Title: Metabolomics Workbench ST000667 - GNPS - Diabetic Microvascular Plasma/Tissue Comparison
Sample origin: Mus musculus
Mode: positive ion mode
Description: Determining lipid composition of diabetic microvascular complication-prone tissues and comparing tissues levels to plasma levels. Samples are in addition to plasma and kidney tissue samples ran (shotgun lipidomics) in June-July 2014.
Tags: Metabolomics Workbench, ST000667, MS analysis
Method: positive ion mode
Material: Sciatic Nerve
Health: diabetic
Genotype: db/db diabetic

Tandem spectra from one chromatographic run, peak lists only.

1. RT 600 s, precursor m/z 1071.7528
TOP (> 50 %): [195.0353, 877.7100, 1071.7554]
MID (4–15 %): [116.9679, 600.5088, 876.7174]

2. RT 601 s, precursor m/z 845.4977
TOP (> 50 %): [547.4698, 548.4731, 573.4850, 574.4891]
HIGH (15–50 %): [549.4854, 550.4896, 571.4700, 572.4738, 599.5015, 600.5052, 827.7072, 828.7113]
MID (4–15 %): [545.4551, 575.4999]

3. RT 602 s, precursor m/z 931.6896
TOP (> 50 %): [849.6876]
HIGH (15–50 %): [931.6941]

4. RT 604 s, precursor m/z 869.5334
TOP (> 50 %): [523.4707, 524.4793, 573.4712, 573.4915, 599.4979, 852.7057, 853.7296]
HIGH (15–50 %): [571.4813, 575.4983, 595.4769, 596.4719, 597.4942, 851.7480, 853.6981]

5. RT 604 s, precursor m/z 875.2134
TOP (> 50 %): [575.4896, 576.4958, 577.5010, 601.5059, 857.7361]
HIGH (15–50 %): [573.4844, 574.4891, 578.5150, 579.5148, 599.4941, 600.5023, 602.5118, 603.5145]
MID (4–15 %): [839.7438]

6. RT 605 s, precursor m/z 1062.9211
TOP (> 50 %): [1044.9084, 1062.9204]
MID (4–15 %): [264.2697, 618.6151]

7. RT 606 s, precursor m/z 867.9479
TOP (> 50 %): [547.4778, 549.4802, 575.5080]
HIGH (15–50 %): [521.4524, 578.5209, 579.5400, 580.5213, 607.5529, 799.6786]
MID (4–15 %): [237.2127, 521.4277, 521.4679, 577.5296, 603.5261]

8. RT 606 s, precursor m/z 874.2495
TOP (> 50 %): [575.4946, 576.4992, 600.5004, 856.7359]
HIGH (15–50 %): [573.4796, 574.4854, 577.5084, 578.5112, 598.4867, 599.4925, 601.5079, 602.5117]
MID (4–15 %): [604.5298, 838.7254]

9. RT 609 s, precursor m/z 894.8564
TOP (> 50 %): [549.4830]
HIGH (15–50 %): [575.5008, 577.5110, 579.5308, 621.4875, 623.4977]
MID (4–15 %): [311.2383, 551.4988, 593.5084, 597.4827, 603.5209, 621.5442, 877.7104, 877.7507]

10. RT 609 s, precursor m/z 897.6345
TOP (> 50 %): [598.4886, 599.5002, 600.5034, 602.5191, 880.7413]
HIGH (15–50 %): [597.4851, 601.5158]
MID (4–15 %): [575.5005, 576.5040, 603.5328, 604.5333, 624.5042, 626.5175, 862.7307]

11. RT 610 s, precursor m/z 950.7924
TOP (> 50 %): [950.7977]
MID (4–15 %): [493.3870, 597.4849, 598.4891, 599.5063, 600.5068, 601.5128, 602.5187, 603.5280, 604.5224]
LOW (≤ 4 %): [509.3823, 604.5477, 605.5388, 763.6871]

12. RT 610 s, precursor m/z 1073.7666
TOP (> 50 %): [195.0361, 1073.7612]
MID (4–15 %): [116.9681, 879.7005]

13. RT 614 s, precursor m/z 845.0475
TOP (> 50 %): [547.4725, 571.4666, 573.4857, 577.5176, 827.7063]
HIGH (15–50 %): [184.0751, 545.4526, 549.4855, 575.5135, 579.5285, 599.5007, 659.5906]
MID (4–15 %): [543.4299, 551.5118]

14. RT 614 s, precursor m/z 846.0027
TOP (> 50 %): [549.4865, 573.4865, 575.5029]
HIGH (15–50 %): [547.4719, 601.5145]
MID (4–15 %): [263.2377, 551.4992, 829.7272]

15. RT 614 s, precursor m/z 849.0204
TOP (> 50 %): [550.4886, 551.4916, 574.4884, 575.4924, 576.5030, 577.5067]
HIGH (15–50 %): [548.4732, 549.4803, 573.4848, 602.5198, 603.5234, 831.7307]
MID (4–15 %): [547.4688, 553.5077]

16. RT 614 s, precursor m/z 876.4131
TOP (> 50 %): [575.4948, 576.5009, 577.5084, 578.5105, 601.5087, 602.5124]
HIGH (15–50 %): [574.4880, 600.5000, 603.5231, 604.5244, 858.7456]
MID (4–15 %): [573.4825, 579.5200, 599.4966]

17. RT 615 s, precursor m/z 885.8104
TOP (> 50 %): [588.5006, 868.7438]
HIGH (15–50 %): [575.4962, 576.5029, 585.4861, 586.4921, 587.4978, 589.5197, 590.5178, 598.4931, 600.5028, 601.5161, 602.5195, 612.5032]

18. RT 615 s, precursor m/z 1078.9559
TOP (> 50 %): [652.6550, 1078.9490]
HIGH (15–50 %): [634.6463]
MID (4–15 %): [1060.9368]
LOW (≤ 4 %): [195.0335, 427.3031, 632.6251, 650.6367]

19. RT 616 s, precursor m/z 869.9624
TOP (> 50 %): [573.4772, 855.7213, 855.7435]
HIGH (15–50 %): [207.9917, 599.5129]

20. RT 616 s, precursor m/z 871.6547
TOP (> 50 %): [575.5021, 599.5015]
HIGH (15–50 %): [573.5007, 601.5280, 855.7524]
MID (4–15 %): [573.4758, 574.4969, 576.5090, 577.5214, 597.5071, 598.5009, 600.4990, 606.5396, 855.7838]

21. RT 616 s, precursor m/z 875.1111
TOP (> 50 %): [575.4971, 576.5044, 577.5079, 600.5055, 601.5093, 857.7473]
HIGH (15–50 %): [574.4908, 578.5214, 579.5248, 599.5023, 602.5210, 603.5237]
MID (4–15 %): [573.4863, 839.7363]

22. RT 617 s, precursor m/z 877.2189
TOP (> 50 %): [576.5012, 577.5067, 578.5107, 579.5159, 602.5134, 603.5184, 859.7569]
HIGH (15–50 %): [575.4962, 600.5048, 601.5083, 604.5283, 605.5282]
MID (4–15 %): [574.4897, 580.5316]

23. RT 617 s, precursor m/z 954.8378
TOP (> 50 %): [954.8380]
HIGH (15–50 %): [599.5013, 601.5169]
MID (4–15 %): [100.1135, 603.5267, 881.7542]
LOW (≤ 4 %): [263.2386, 265.2518, 337.2760, 339.2930, 575.5081, 600.5021, 863.7491, 898.7891]

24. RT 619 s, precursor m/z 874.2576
TOP (> 50 %): [575.5012, 576.5042, 600.5047]
HIGH (15–50 %): [573.4858, 574.4891, 577.5153, 578.5201, 599.5012, 602.5202, 856.7435]
MID (4–15 %): [601.5148, 838.7314]

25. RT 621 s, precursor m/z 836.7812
TOP (> 50 %): [562.4888, 563.4951, 577.5103]
HIGH (15–50 %): [537.4825, 538.4885, 539.4925, 549.4883, 561.4855, 564.5068, 565.5079, 575.5062, 576.5095, 578.5230, 579.5219]

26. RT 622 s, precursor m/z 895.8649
TOP (> 50 %): [587.5026, 589.5201, 601.5200]
HIGH (15–50 %): [599.5023, 639.4286, 895.8646]
MID (4–15 %): [337.2737, 339.3052, 575.5089, 603.5224, 613.5012, 615.5305, 710.6122, 827.6809]

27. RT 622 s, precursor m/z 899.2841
TOP (> 50 %): [599.5017, 601.5167]
HIGH (15–50 %): [603.5315, 881.7557]
MID (4–15 %): [575.5024, 577.5173, 597.4866, 600.5078, 602.5171, 625.5160, 863.7441]

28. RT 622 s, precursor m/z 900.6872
TOP (> 50 %): [600.5027, 601.5107, 602.5198, 603.5254, 883.7592]
HIGH (15–50 %): [599.5005, 604.5338, 605.5396]
MID (4–15 %): [576.5027, 577.5110, 578.5204, 626.5187, 627.5226, 882.7596]

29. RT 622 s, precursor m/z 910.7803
TOP (> 50 %): [828.7079, 910.7767]
MID (4–15 %): [565.5142, 577.5172, 589.5121, 611.5011, 623.5009, 637.5120, 893.7547, 904.7379]
LOW (≤ 4 %): [591.5294, 827.7219]

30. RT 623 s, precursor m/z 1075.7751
TOP (> 50 %): [195.0357, 881.7483, 1075.7676]
